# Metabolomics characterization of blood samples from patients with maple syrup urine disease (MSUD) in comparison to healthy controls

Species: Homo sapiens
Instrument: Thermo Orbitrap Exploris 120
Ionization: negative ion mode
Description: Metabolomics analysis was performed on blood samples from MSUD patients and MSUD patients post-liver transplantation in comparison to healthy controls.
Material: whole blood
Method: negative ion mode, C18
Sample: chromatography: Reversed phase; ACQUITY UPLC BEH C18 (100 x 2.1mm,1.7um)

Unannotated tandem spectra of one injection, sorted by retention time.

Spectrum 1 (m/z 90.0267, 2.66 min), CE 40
Mz 77.0841 Int 12
Mz 81.1068 Int 12
Mz 90.0269 Int 100

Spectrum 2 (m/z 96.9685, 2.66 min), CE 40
Mz 78.9579 Int 100
Mz 79.9565 Int 10

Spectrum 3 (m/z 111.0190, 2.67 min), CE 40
Mz 61.6093 Int 12
Mz 68.3789 Int 14
Mz 111.0194 Int 100

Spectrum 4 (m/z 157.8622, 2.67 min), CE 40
Mz 70.9978 Int 6
Mz 86.9928 Int 16
Mz 102.9877 Int 34
Mz 114.9876 Int 13
Mz 125.8724 Int 9
Mz 127.8691 Int 3
Mz 130.9827 Int 100
Mz 131.9839 Int 6
Mz 157.8620 Int 13

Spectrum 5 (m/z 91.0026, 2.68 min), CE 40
Mz 54.3223 Int 83
Mz 60.4436 Int 83
Mz 88.0291 Int 100

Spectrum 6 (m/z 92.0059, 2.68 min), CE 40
Mz 81.6157 Int 100

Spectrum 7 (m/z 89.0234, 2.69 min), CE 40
Mz 71.0130 Int 2
Mz 87.0074 Int 2
Mz 89.0233 Int 100

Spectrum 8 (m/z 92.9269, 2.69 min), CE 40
Mz 59.7056 Int 15
Mz 61.0648 Int 17
Mz 92.9276 Int 100

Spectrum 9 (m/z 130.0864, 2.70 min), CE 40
Mz 88.0398 Int 11
Mz 102.9874 Int 21
Mz 130.0861 Int 100

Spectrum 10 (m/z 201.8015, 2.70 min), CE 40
Mz 89.0236 Int 7
Mz 123.8765 Int 10
Mz 129.0036 Int 36
Mz 135.0310 Int 5
Mz 156.9983 Int 37
Mz 157.1328 Int 7
Mz 164.8049 Int 8
Mz 164.8353 Int 100
Mz 164.8665 Int 5
Mz 166.8330 Int 45
Mz 201.8018 Int 82

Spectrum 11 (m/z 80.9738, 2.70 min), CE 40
Mz 56.4476 Int 100

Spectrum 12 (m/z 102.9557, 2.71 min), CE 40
Mz 57.0334 Int 100
Mz 89.4166 Int 75

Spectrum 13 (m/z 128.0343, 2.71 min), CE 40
Mz 127.8698 Int 52
Mz 128.0338 Int 100

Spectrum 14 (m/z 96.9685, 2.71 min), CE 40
Mz 78.9579 Int 100
Mz 79.9559 Int 9

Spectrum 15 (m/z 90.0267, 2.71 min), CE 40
Mz 50.4161 Int 12
Mz 82.9896 Int 12
Mz 90.0265 Int 100

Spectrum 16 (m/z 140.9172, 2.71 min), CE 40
Mz 55.4083 Int 16
Mz 56.4978 Int 16
Mz 100.3496 Int 18
Mz 112.9229 Int 100
Mz 114.9193 Int 20
Mz 120.3324 Int 17
Mz 138.0023 Int 17

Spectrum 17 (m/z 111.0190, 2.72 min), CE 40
Mz 52.7214 Int 16
Mz 75.4587 Int 16
Mz 111.0188 Int 100

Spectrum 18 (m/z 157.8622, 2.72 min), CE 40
Mz 70.9979 Int 6
Mz 86.9928 Int 15
Mz 102.9876 Int 40
Mz 114.9874 Int 12
Mz 125.8724 Int 11
Mz 127.8695 Int 3
Mz 130.9827 Int 100
Mz 131.9841 Int 8
Mz 157.8624 Int 15

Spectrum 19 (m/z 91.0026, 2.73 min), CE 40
Mz 53.1973 Int 92
Mz 56.0898 Int 88
Mz 66.4106 Int 90
Mz 77.3503 Int 96
Mz 80.1584 Int 100

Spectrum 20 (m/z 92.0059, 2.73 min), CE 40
Mz 56.5251 Int 81
Mz 66.7375 Int 100

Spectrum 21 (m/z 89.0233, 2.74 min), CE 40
Mz 71.0127 Int 3
Mz 87.0077 Int 2
Mz 89.0233 Int 100

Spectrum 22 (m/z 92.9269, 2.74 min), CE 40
Mz 80.0691 Int 23
Mz 92.9268 Int 100

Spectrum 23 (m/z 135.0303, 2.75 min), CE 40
Mz 92.0242 Int 80
Mz 92.9187 Int 4
Mz 122.1611 Int 3
Mz 135.0300 Int 100

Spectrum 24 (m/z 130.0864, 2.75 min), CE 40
Mz 88.0385 Int 6
Mz 102.9875 Int 21
Mz 130.0863 Int 100

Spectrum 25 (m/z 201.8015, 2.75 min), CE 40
Mz 66.8826 Int 3
Mz 67.9861 Int 4
Mz 114.8682 Int 4
Mz 123.8784 Int 7
Mz 129.0034 Int 23
Mz 156.9982 Int 40
Mz 158.8479 Int 5
Mz 159.8539 Int 5
Mz 164.8354 Int 100
Mz 164.8671 Int 6
Mz 166.8320 Int 34
Mz 166.8571 Int 4
Mz 201.8019 Int 73

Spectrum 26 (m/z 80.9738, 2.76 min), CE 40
Mz 75.7528 Int 100

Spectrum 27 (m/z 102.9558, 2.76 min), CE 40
Mz 68.2951 Int 92
Mz 85.0262 Int 94
Mz 85.0410 Int 100

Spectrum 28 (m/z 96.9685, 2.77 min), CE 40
Mz 78.9580 Int 100
Mz 79.9564 Int 10

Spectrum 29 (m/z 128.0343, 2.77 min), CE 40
Mz 55.5209 Int 11
Mz 67.4014 Int 11
Mz 80.0774 Int 11
Mz 128.0343 Int 100

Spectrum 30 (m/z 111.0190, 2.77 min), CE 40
Mz 111.0184 Int 100

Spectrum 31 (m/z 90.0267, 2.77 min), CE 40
Mz 85.1578 Int 13
Mz 90.0266 Int 100

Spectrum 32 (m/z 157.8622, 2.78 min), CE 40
Mz 70.9978 Int 11
Mz 86.9927 Int 17
Mz 102.9877 Int 32
Mz 114.9875 Int 17
Mz 122.8933 Int 3
Mz 125.8729 Int 10
Mz 127.8699 Int 4
Mz 130.9826 Int 100
Mz 131.9837 Int 7
Mz 157.8619 Int 13

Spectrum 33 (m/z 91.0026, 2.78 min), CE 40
Mz 90.9323 Int 100
Mz 91.0270 Int 73

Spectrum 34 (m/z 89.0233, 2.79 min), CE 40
Mz 71.0128 Int 3
Mz 87.0079 Int 2
Mz 89.0233 Int 100

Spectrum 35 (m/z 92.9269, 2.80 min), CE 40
Mz 55.2828 Int 17
Mz 57.4851 Int 20
Mz 74.9929 Int 17
Mz 92.9273 Int 100

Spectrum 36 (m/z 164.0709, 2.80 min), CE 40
Mz 61.9872 Int 22
Mz 72.0079 Int 31
Mz 78.9577 Int 16
Mz 96.9582 Int 17
Mz 116.9268 Int 23
Mz 119.9065 Int 24
Mz 125.8703 Int 11
Mz 127.8691 Int 37
Mz 134.8934 Int 14
Mz 136.9316 Int 100
Mz 137.9439 Int 18
Mz 147.0442 Int 84
Mz 164.0713 Int 59

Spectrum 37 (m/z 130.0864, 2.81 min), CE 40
Mz 80.0836 Int 5
Mz 88.0396 Int 8
Mz 102.9876 Int 18
Mz 130.0862 Int 100

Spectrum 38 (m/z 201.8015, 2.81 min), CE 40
Mz 123.8764 Int 9
Mz 129.0033 Int 30
Mz 135.1077 Int 4
Mz 156.9982 Int 30
Mz 157.9988 Int 4
Mz 164.8351 Int 100
Mz 166.8324 Int 36
Mz 201.8013 Int 69

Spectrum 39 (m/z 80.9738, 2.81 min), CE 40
Mz 66.8209 Int 100

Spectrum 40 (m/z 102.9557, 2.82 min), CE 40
Mz 57.0338 Int 100
Mz 61.4903 Int 74
Mz 74.9930 Int 97
Mz 78.7440 Int 71
Mz 83.7892 Int 62

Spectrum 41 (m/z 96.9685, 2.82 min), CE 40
Mz 78.9579 Int 100
Mz 79.9568 Int 9

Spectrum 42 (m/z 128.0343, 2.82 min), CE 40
Mz 127.8703 Int 42
Mz 128.0338 Int 100

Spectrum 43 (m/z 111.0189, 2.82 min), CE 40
Mz 110.9253 Int 28
Mz 110.9735 Int 18
Mz 111.0192 Int 100

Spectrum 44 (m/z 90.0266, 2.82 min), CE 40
Mz 80.1108 Int 11
Mz 84.5567 Int 15
Mz 86.4837 Int 14
Mz 90.0272 Int 100

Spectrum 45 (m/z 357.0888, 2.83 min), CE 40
Mz 72.8963 Int 3
Mz 78.9580 Int 100
Mz 96.9686 Int 41
Mz 245.8691 Int 3
Mz 357.0890 Int 75

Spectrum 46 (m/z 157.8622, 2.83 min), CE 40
Mz 70.9979 Int 11
Mz 86.9928 Int 18
Mz 102.9878 Int 32
Mz 114.9879 Int 18
Mz 122.8937 Int 3
Mz 125.8727 Int 9
Mz 127.8699 Int 3
Mz 130.9827 Int 100
Mz 131.9835 Int 7
Mz 157.8623 Int 14

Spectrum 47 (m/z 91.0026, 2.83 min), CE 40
Mz 54.9884 Int 85
Mz 59.4802 Int 92
Mz 63.2587 Int 96
Mz 81.1662 Int 100

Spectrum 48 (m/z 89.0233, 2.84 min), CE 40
Mz 71.0127 Int 2
Mz 87.0078 Int 2
Mz 89.0233 Int 100

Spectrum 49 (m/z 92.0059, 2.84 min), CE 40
Mz 77.7440 Int 100

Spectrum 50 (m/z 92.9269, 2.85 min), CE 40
Mz 51.2187 Int 18
Mz 79.9559 Int 19
Mz 92.9270 Int 100

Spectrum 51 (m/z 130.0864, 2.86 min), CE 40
Mz 88.0405 Int 5
Mz 102.9881 Int 19
Mz 130.0864 Int 100
